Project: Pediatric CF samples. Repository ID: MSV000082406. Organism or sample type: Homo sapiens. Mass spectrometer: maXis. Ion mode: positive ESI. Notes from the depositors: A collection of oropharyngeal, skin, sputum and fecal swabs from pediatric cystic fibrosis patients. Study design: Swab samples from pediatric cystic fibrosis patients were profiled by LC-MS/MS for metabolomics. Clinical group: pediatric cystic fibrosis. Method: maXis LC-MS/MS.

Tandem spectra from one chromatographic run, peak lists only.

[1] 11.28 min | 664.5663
95.086 = 7
175.110 = 7
227.198 = 100
228.203 = 21
383.226 = 10
509.397 = 11
510.403 = 9
661.491 = 9
662.456 = 12
664.557 = 48

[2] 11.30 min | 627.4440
233.173 = 22
307.262 = 33
309.280 = 17
369.238 = 17
387.233 = 21
447.289 = 30
505.339 = 27
563.381 = 25
621.424 = 23
625.493 = 100

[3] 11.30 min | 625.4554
175.133 = 52
233.174 = 77
389.249 = 44
409.276 = 40
447.292 = 100
503.319 = 44
505.328 = 65
621.415 = 54
623.463 = 97
623.526 = 62

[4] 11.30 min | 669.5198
323.255 = 8
383.221 = 21
385.192 = 9
385.233 = 28
386.235 = 8
387.248 = 28
666.583 = 12
667.483 = 20
667.557 = 10
669.523 = 100

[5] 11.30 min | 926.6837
117.090 = 92
157.122 = 80
175.130 = 100
233.177 = 88
262.194 = 55
291.220 = 75
922.014 = 50
923.002 = 60
923.058 = 55
926.673 = 84

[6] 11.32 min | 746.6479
191.101 = 2
309.276 = 100
310.279 = 22
311.291 = 5
380.244 = 3
403.238 = 2
743.559 = 5
744.568 = 2
746.641 = 5

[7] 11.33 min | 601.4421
315.156 = 57
315.190 = 17
317.175 = 63
318.179 = 21
319.186 = 100
343.219 = 28
365.140 = 19
599.423 = 39
599.463 = 37
601.450 = 24

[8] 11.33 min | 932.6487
117.089 = 33
273.187 = 46
389.249 = 27
563.372 = 24
929.162 = 59
929.659 = 100
930.165 = 51
930.664 = 44
931.143 = 29
932.641 = 54

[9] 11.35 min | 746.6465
133.085 = 4
157.101 = 3
309.277 = 100
310.283 = 19
311.290 = 11
742.536 = 3
743.506 = 5
743.545 = 5
744.832 = 3
746.645 = 4

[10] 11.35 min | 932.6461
117.090 = 49
157.121 = 29
175.132 = 37
273.184 = 37
621.418 = 29
929.164 = 54
929.665 = 90
930.167 = 44
930.683 = 39
932.647 = 100

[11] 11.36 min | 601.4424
289.174 = 21
315.158 = 38
317.169 = 55
319.187 = 100
343.220 = 18
365.128 = 19
445.371 = 20
599.421 = 18
599.460 = 29
601.438 = 27

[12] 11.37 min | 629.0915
233.174 = 26
283.264 = 100
389.250 = 23
447.291 = 29
621.419 = 36
625.495 = 21
626.498 = 27
627.464 = 33
627.484 = 33
629.090 = 66
